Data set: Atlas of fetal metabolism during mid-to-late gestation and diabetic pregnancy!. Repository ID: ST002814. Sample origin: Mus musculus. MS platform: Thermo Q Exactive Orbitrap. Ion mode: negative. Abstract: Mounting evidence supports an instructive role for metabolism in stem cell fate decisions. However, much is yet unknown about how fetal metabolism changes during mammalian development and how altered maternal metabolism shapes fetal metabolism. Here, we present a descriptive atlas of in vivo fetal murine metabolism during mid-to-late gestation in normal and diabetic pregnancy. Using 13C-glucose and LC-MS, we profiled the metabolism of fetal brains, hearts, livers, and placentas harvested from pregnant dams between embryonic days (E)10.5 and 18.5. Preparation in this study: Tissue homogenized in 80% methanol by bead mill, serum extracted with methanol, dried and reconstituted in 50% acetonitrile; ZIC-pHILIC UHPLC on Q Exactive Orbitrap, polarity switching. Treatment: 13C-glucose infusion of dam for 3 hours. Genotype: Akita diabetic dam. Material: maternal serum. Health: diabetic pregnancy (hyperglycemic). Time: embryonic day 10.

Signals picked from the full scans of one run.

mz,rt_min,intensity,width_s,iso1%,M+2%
279.0555,2.51,3.6e4,28,-,-
161.0803,2.51,3.1e4,60,-,-
114.0543,2.51,2.2e4,98,-,-
188.9847,2.56,3.6e5,19,-,-
304.0772,2.56,1.3e5,34,-,-
411.1867,2.56,4.8e4,28,-,-
246.0952,2.56,3.9e4,40,-,-
187.0496,2.56,3.3e4,28,-,-
263.0644,2.56,2.8e4,19,-,-
227.1620,2.56,2.6e4,28,-,-
452.1687,2.56,2.0e4,19,-,-
215.0457,2.56,1.9e4,102,-,-
277.1072,2.56,1.9e4,22,-,-
98.9541,2.61,2.2e5,16,-,-
121.0390,2.61,1.4e5,28,-,-
217.0161,2.61,9.2e4,25,-,-
138.0180,2.61,8.9e4,136,-,-
263.0581,2.61,6.1e4,47,-,-
174.0214,2.61,3.8e4,41,-,-
117.0400,2.61,2.5e4,38,-,-
479.2121,2.61,2.0e4,22,-,-
146.0264,2.66,1.5e5,40,-,-
131.0333,2.66,7.5e4,95,-,-
184.9663,2.66,5.5e4,28,-,-
204.0285,2.66,2.1e4,22,-,-
151.0496,2.71,4.3e5,31,7,-
188.0701,2.71,3.3e5,38,12,-
118.0574,2.71,1.1e5,50,-,-
187.1152,2.71,5.8e4,53,-,-
229.0710,2.71,2.2e4,53,-,-
191.0908,2.71,2.0e4,47,-,-
418.1275,2.71,1.9e4,22,-,-
165.9945,2.71,1.9e4,96,-,-
176.0371,2.77,3.9e5,47,-,-
144.0649,2.77,2.9e5,50,7,-
101.0228,2.77,2.2e5,86,-,-
242.9815,2.77,1.6e5,44,-,-
231.0760,2.77,5.3e4,47,-,-
229.1179,2.77,4.6e4,63,-,-
125.0228,2.77,4.1e4,47,-,-
87.0346,2.77,3.1e4,35,-,-
182.9793,2.77,2.6e4,16,-,-
87.0220,2.77,2.2e4,25,-,-
111.0435,2.77,2.2e4,64,-,-
248.0783,2.77,2.2e4,53,-,-
178.0330,2.77,2.0e4,31,-,-
175.0596,2.77,1.9e4,70,-,-
137.9849,2.77,1.6e4,70,-,-
84.0439,2.77,1.4e4,25,-,-
100.0210,2.82,6.2e4,47,-,-
186.0754,2.82,5.8e4,53,-,-
173.0438,2.82,4.3e4,82,-,-
134.0455,2.82,3.5e4,98,-,-
121.0748,2.82,3.1e4,37,-,-
290.0279,2.82,2.9e4,108,-,-
152.9845,2.82,2.1e4,19,-,-
265.1466,2.82,1.7e4,73,-,-
165.0305,2.82,1.5e4,19,-,-
361.0442,2.87,9.2e4,56,-,-
182.9544,2.87,8.7e4,123,-,-
182.9557,2.87,8.6e4,77,-,-
367.0798,2.87,5.0e4,16,-,-
444.1390,2.87,3.9e4,19,-,-
174.0543,2.87,3.5e4,28,-,-
126.9855,2.87,2.9e4,16,-,-
192.0318,2.87,2.2e4,38,-,-
142.0492,2.92,2.7e5,44,-,-
144.0107,2.92,8.6e4,47,-,-
177.0211,2.92,6.4e4,35,-,-
224.0314,2.92,5.1e4,22,-,-
113.0339,2.92,4.9e4,38,-,-
188.0008,2.92,4.9e4,19,-,-
151.0054,2.92,4.1e4,35,-,-
413.1368,2.92,3.6e4,28,-,-
96.9584,2.92,2.1e4,13,-,-
376.0144,2.92,2.0e4,38,-,-
85.0279,2.97,4.1e5,47,4,-
199.0596,2.97,1.4e5,19,-,-
283.0810,2.97,1.3e5,51,26,-
155.0696,2.97,1.1e5,19,-,-
191.0810,2.97,1.1e5,44,-,-
154.0618,2.97,7.5e4,16,-,-
353.0643,2.97,6.3e4,22,-,-
211.0361,2.97,4.6e4,44,-,-
188.9378,2.97,4.2e4,124,-,-
169.0160,2.97,3.1e4,22,-,-
87.0524,2.97,3.0e4,38,-,-
152.0447,2.97,2.8e4,38,-,-
119.0697,3.03,1.4e5,31,-,-
188.0913,3.03,1.2e5,107,-,-
182.9376,3.03,9.4e4,19,-,-
263.0433,3.03,6.8e4,28,-,-
430.1235,3.03,5.6e4,25,-,-
151.0148,3.03,5.5e4,44,-,-
249.0480,3.03,5.2e4,28,-,-
713.3543,3.03,4.0e4,28,-,-
182.9963,3.03,3.7e4,95,-,-
186.0546,3.03,3.6e4,44,-,-
397.1708,3.03,3.6e4,28,-,-
265.0399,3.03,3.1e4,22,-,-
153.0306,3.03,3.0e4,44,-,-
137.0339,3.03,3.0e4,99,-,-
87.0652,3.03,2.6e4,25,-,-
404.1114,3.03,2.6e4,13,-,-
232.1176,3.03,2.2e4,67,-,-
272.0175,3.03,2.1e4,124,-,-
459.0917,3.03,2.0e4,16,-,-
227.0659,3.08,3.7e5,32,15,-
167.0448,3.08,3.1e4,70,-,-
387.0671,3.08,2.8e4,51,-,-
190.0491,3.08,2.7e4,45,-,-
143.0526,3.08,2.3e4,34,-,-
465.1967,3.08,2.1e4,28,-,-
199.9588,3.08,2.1e4,22,-,-
409.0163,3.08,1.8e4,25,-,-
133.9900,3.13,1.4e5,25,-,-
290.0617,3.13,1.1e5,31,19,-
445.0762,3.13,1.0e5,32,20,29
197.9617,3.13,6.5e4,25,-,-
438.1527,3.13,3.0e4,32,-,-
255.0872,3.13,2.9e4,54,-,-
162.0213,3.13,2.7e4,51,-,-
138.0543,3.13,2.1e4,54,-,-
111.0057,3.13,2.1e4,25,-,-
164.9843,3.13,1.9e4,31,-,-
455.1401,3.13,1.9e4,19,-,-
261.0870,3.13,1.6e4,32,-,-
228.9304,3.13,1.6e4,64,-,-
271.0562,3.13,1.3e4,25,-,-
432.1391,3.18,8.6e4,25,24,-
227.9957,3.18,7.3e4,25,-,-
415.1524,3.18,4.8e4,35,-,-
172.0599,3.18,4.0e4,102,-,-
233.0111,3.18,3.5e4,29,-,-
203.0006,3.18,3.0e4,29,-,-
152.0005,3.18,2.8e4,25,-,-
311.0483,3.18,2.8e4,28,-,-
392.9640,3.18,2.1e4,35,-,-
204.0551,3.18,2.1e4,32,-,-
100.0387,3.18,1.8e4,61,-,-
226.0470,3.24,8.7e4,32,-,-
122.9659,3.24,7.6e4,140,-,-
446.1756,3.24,4.5e4,32,-,-
133.0505,3.24,4.1e4,73,-,-
266.0396,3.24,2.6e4,19,-,-
204.9117,3.24,2.3e4,80,-,-
138.9858,3.24,1.9e4,92,-,-
129.9986,3.24,1.6e4,64,-,-
145.0126,3.24,1.4e4,25,-,-
103.0494,3.29,1.8e5,22,-,-
184.9664,3.29,6.4e4,115,-,-
215.1022,3.29,6.3e4,57,-,-
136.9896,3.29,5.2e4,32,-,-
208.0269,3.29,5.2e4,35,-,-
257.9234,3.29,2.3e4,102,-,-
320.8939,3.29,2.1e4,73,-,-
275.0372,3.29,2.0e4,32,-,-
204.0734,3.29,1.6e4,16,-,-
140.9639,3.29,1.5e4,58,-,-
72.9681,3.29,1.4e4,22,-,-
378.0299,3.34,4.0e4,35,-,-
436.1124,3.34,2.6e4,35,-,-
204.0337,3.34,2.6e4,29,-,-
204.1422,3.34,2.1e4,22,-,-
204.0751,3.34,1.9e4,26,-,-
261.1483,3.34,1.9e4,93,-,-
360.0855,3.34,1.6e4,13,-,-
355.0960,3.34,1.6e4,61,-,-
181.0853,3.34,1.5e4,51,-,-
156.9416,3.34,1.3e4,25,-,-
222.0757,3.39,8.7e4,51,-,-
182.0442,3.39,3.2e4,39,-,-
158.0594,3.39,2.6e4,32,-,-
215.0660,3.39,2.4e4,61,-,-
297.9157,3.39,1.6e4,39,-,-
215.0189,3.39,1.5e4,13,-,-
237.1330,3.39,1.5e4,41,-,-
80.0102,3.39,1.4e4,35,-,-
223.0744,3.39,1.2e4,13,-,-
179.0334,3.45,4.2e5,32,9,-
182.8955,3.45,6.9e4,42,-,-
390.9673,3.45,5.8e4,42,-,-
135.9434,3.45,3.8e4,130,-,-
182.9460,3.45,2.9e4,57,-,-
140.9764,3.45,2.3e4,114,-,-
470.0066,3.45,2.2e4,89,-,-
86.0231,3.45,1.8e4,39,-,-
166.0644,3.45,1.4e4,29,-,-
199.9524,3.45,1.3e4,19,-,-
440.0747,3.50,1.5e5,20,20,-
233.9828,3.50,8.6e4,20,-,-
423.0882,3.50,8.3e4,20,-,-
276.9303,3.50,6.6e4,147,-,-
385.9657,3.50,5.3e4,20,-,-
273.9754,3.50,2.4e4,16,-,-
263.0379,3.50,2.0e4,48,-,-
195.0318,3.50,2.0e4,32,-,-
299.0885,3.50,1.5e4,42,-,-
74.9922,3.50,1.4e4,64,-,-
341.0860,3.50,1.3e4,19,-,-
412.9844,3.50,1.3e4,23,-,-
90.0172,3.56,1.3e5,35,-,-
240.0839,3.56,6.4e4,48,-,-
431.1105,3.56,4.7e4,20,-,-
194.9044,3.56,3.8e4,83,-,-
212.0826,3.56,3.5e4,13,-,-
220.9348,3.56,3.5e4,127,-,-
182.9759,3.56,2.4e4,89,-,-
166.1093,3.56,2.4e4,86,-,-
275.9339,3.56,2.1e4,58,-,-
87.0288,3.56,2.1e4,13,-,-
184.9680,3.56,1.8e4,16,-,-
257.0766,3.56,1.4e4,19,-,-
132.0108,3.61,2.0e5,39,-,-
182.9347,3.61,1.1e5,19,-,-
182.9868,3.61,7.2e4,20,-,-
259.0130,3.61,6.2e4,54,-,-
392.0668,3.61,5.5e4,55,-,-
184.9317,3.61,3.7e4,107,-,-
211.9681,3.61,3.7e4,13,-,-
185.0263,3.61,3.4e4,143,-,-
200.0012,3.61,3.3e4,45,-,-
322.0754,3.61,3.1e4,52,-,-
119.0486,3.61,2.4e4,35,-,-
86.9983,3.61,2.4e4,26,-,-
429.1888,3.61,2.2e4,42,-,-
218.0667,3.61,1.7e4,35,-,-
177.0389,3.67,2.7e5,32,-,-
165.0541,3.67,8.1e4,39,-,-
258.9198,3.67,8.0e4,147,-,-
116.9579,3.67,5.4e4,272,-,-
248.1127,3.67,5.0e4,42,-,-
402.0117,3.67,4.9e4,16,-,-
400.0524,3.67,3.0e4,48,-,-
437.2118,3.67,2.5e4,39,-,-
358.8789,3.67,1.8e4,55,-,-
262.0659,3.67,1.6e4,32,-,-
198.9527,3.72,9.3e4,171,-,-
407.0132,3.72,3.9e4,16,-,-
134.9713,3.72,1.9e4,45,-,-
221.0044,3.72,1.7e4,23,-,-
121.0642,3.72,1.7e4,16,-,-
144.1094,3.72,1.6e4,45,-,-
86.9856,3.72,1.5e4,23,-,-
380.9037,3.72,1.3e4,39,-,-
379.0136,3.77,2.1e5,19,16,-
164.0006,3.77,2.0e5,29,-,-
161.0074,3.77,1.9e5,32,-,-
110.9740,3.77,8.0e4,22,-,-
221.0287,3.77,5.6e4,39,-,-
171.0759,3.77,5.2e4,45,-,-
210.9845,3.77,4.9e4,29,-,-
385.1269,3.77,4.7e4,26,-,-
370.9532,3.77,3.2e4,19,-,-
408.1129,3.77,3.0e4,26,-,-
184.9518,3.77,2.9e4,58,-,-
120.9948,3.77,2.4e4,26,-,-
188.0549,3.77,1.6e4,73,-,-
264.1593,3.77,1.3e4,35,-,-
117.0176,3.83,4.9e5,32,7,-
174.0544,3.83,2.1e5,29,21,-
145.0489,3.83,1.6e5,39,9,-
356.0277,3.83,1.4e5,19,-,-
182.8976,3.83,9.7e4,19,-,-
298.9121,3.83,5.7e4,105,-,-
281.0976,3.83,5.0e4,55,-,-
122.0230,3.83,3.7e4,48,-,-
400.0898,3.83,3.5e4,35,-,-
184.8925,3.83,3.2e4,105,-,-
180.0321,3.83,3.1e4,48,-,-
256.1542,3.83,3.1e4,13,-,-
197.9563,3.83,2.7e4,111,-,-
187.9983,3.83,2.7e4,38,-,-
135.0282,3.83,2.1e4,16,-,-
394.0906,3.83,2.0e4,22,-,-
253.1068,3.83,1.9e4,64,-,-
165.9591,3.83,1.8e4,16,-,-
144.0285,3.83,1.5e4,19,-,-
396.1947,3.83,1.2e4,32,-,-
130.0493,3.88,4.0e5,48,7,-
100.0025,3.88,1.8e5,26,-,-
371.0324,3.88,1.4e5,48,20,-
72.9915,3.88,1.3e5,32,-,-
103.0440,3.88,1.2e5,35,-,-
147.0645,3.88,1.0e5,45,-,-
339.9814,3.88,8.4e4,32,-,-
210.0426,3.88,6.9e4,38,-,-
190.0164,3.88,6.0e4,38,-,-
103.0450,3.88,5.1e4,13,-,-
362.9676,3.88,3.3e4,35,-,-
348.1048,3.88,2.9e4,39,-,-
417.9583,3.88,2.4e4,22,-,-
178.0423,3.88,2.3e4,23,-,-
222.9903,3.88,2.3e4,13,-,-
194.9384,3.88,2.2e4,39,-,-
299.1081,3.88,2.0e4,26,-,-
112.0386,3.88,1.9e4,64,-,-
280.9015,3.88,1.6e4,48,-,-
94.9821,3.88,1.6e4,64,-,-
166.0091,3.88,1.4e4,13,-,-
112.0499,3.93,4.8e5,32,5,-
103.0276,3.93,4.6e5,25,6,-
103.0119,3.93,2.1e5,13,-,-
185.0119,3.93,1.8e5,42,16,-
182.9903,3.93,1.2e5,136,-,-
353.0319,3.93,8.6e4,22,-,-
103.0300,3.93,8.1e4,38,-,-
202.0706,3.93,4.6e4,42,-,-
184.9868,3.93,4.1e4,71,-,-
482.1488,3.93,3.4e4,22,-,-
225.1118,3.93,3.2e4,74,-,-
219.0861,3.93,2.2e4,95,-,-
148.0058,3.93,1.7e4,16,-,-
103.0349,3.99,4.6e5,38,-,-
215.0716,3.99,2.5e5,26,-,-
115.0019,3.99,7.8e4,80,-,-
120.0108,3.99,6.5e4,22,-,-
214.0753,3.99,5.4e4,26,-,-
329.1330,3.99,4.6e4,45,34,-
459.1631,3.99,4.1e4,26,-,-
235.0713,3.99,3.9e4,26,-,-
165.9958,3.99,3.4e4,67,-,-
166.0399,3.99,3.3e4,29,-,-
85.0027,3.99,2.9e4,242,-,-
167.0158,3.99,2.8e4,16,-,-
163.0385,3.99,2.5e4,54,-,-
260.1280,3.99,1.9e4,83,-,-
240.1421,3.99,1.8e4,64,-,-
230.9848,3.99,1.8e4,96,-,-
207.0860,3.99,1.6e4,48,-,-
203.0311,3.99,1.5e4,13,-,-
196.0269,4.04,2.6e5,32,-,-
181.0255,4.04,1.7e5,55,-,-
298.1047,4.04,1.6e5,42,-,-
164.0932,4.04,7.6e4,26,-,-
239.0909,4.04,7.5e4,51,-,-
164.0486,4.04,5.2e4,26,-,-
182.8951,4.04,4.8e4,22,-,-
164.0563,4.04,4.2e4,35,-,-
206.1018,4.04,4.1e4,39,-,-
206.0808,4.04,3.7e4,45,-,-
355.1343,4.04,3.3e4,32,-,-
182.9803,4.04,2.6e4,26,-,-
537.2098,4.04,2.2e4,19,-,-
103.0412,4.09,4.2e5,32,-,-
103.0430,4.09,2.3e5,35,-,-
298.1588,4.09,2.0e5,41,-,-
103.0236,4.09,2.0e5,16,-,-
547.2806,4.09,1.7e5,16,-,-
183.0411,4.09,1.7e5,42,-,-
408.1392,4.09,1.3e5,26,-,-
410.0853,4.09,1.1e5,22,35,-
332.1430,4.09,9.0e4,45,-,-
182.9693,4.09,6.7e4,191,-,-
215.1274,4.09,6.1e4,51,-,-
351.1311,4.09,4.6e4,19,-,-
179.0099,4.09,3.8e4,41,-,-
150.0213,4.09,3.8e4,32,-,-
433.0713,4.09,3.7e4,19,-,-
199.0266,4.09,3.6e4,29,-,-
190.0704,4.09,3.4e4,42,-,-
138.9398,4.09,2.5e4,96,-,-
412.1010,4.09,2.5e4,19,-,-
165.0675,4.09,2.4e4,19,-,-
288.0453,4.09,2.3e4,22,-,-
353.1133,4.09,2.3e4,19,-,-
216.0862,4.09,2.0e4,35,-,-
289.1392,4.09,1.6e4,16,-,-
338.0353,4.15,2.1e5,32,-,-
82.9525,4.15,1.8e5,22,-,-
295.1487,4.15,1.2e5,35,19,-
147.0434,4.15,1.0e5,26,-,-
327.0220,4.15,9.8e4,22,-,-
84.9496,4.15,6.2e4,19,-,-
164.0459,4.15,5.6e4,19,-,-
329.0192,4.15,4.5e4,16,-,-
503.2253,4.15,4.4e4,38,-,-
177.0752,4.15,4.4e4,67,-,-
164.0134,4.15,4.3e4,22,-,-
410.1548,4.15,4.2e4,22,-,-
355.0141,4.15,4.1e4,32,-,-
203.0697,4.15,3.8e4,22,-,-
376.0995,4.15,3.8e4,13,-,-
425.1185,4.15,3.4e4,22,-,-
248.0528,4.15,3.4e4,22,-,-
337.0743,4.15,3.1e4,45,-,-
110.0231,4.15,2.7e4,83,-,-
282.1333,4.15,2.7e4,38,-,-
297.1327,4.15,1.8e4,39,-,-
259.9195,4.15,1.8e4,55,-,-
200.0596,4.20,4.6e5,25,14,56
243.0609,4.20,1.3e5,38,-,-
172.0962,4.20,1.3e5,45,-,-
96.9758,4.20,9.4e4,257,-,-
133.0487,4.20,7.9e4,45,-,-
115.0190,4.20,7.5e4,32,-,-
314.1206,4.20,7.1e4,41,29,-
199.0362,4.20,5.8e4,38,-,-
248.1490,4.20,4.9e4,41,-,-
265.0429,4.20,3.9e4,19,-,-
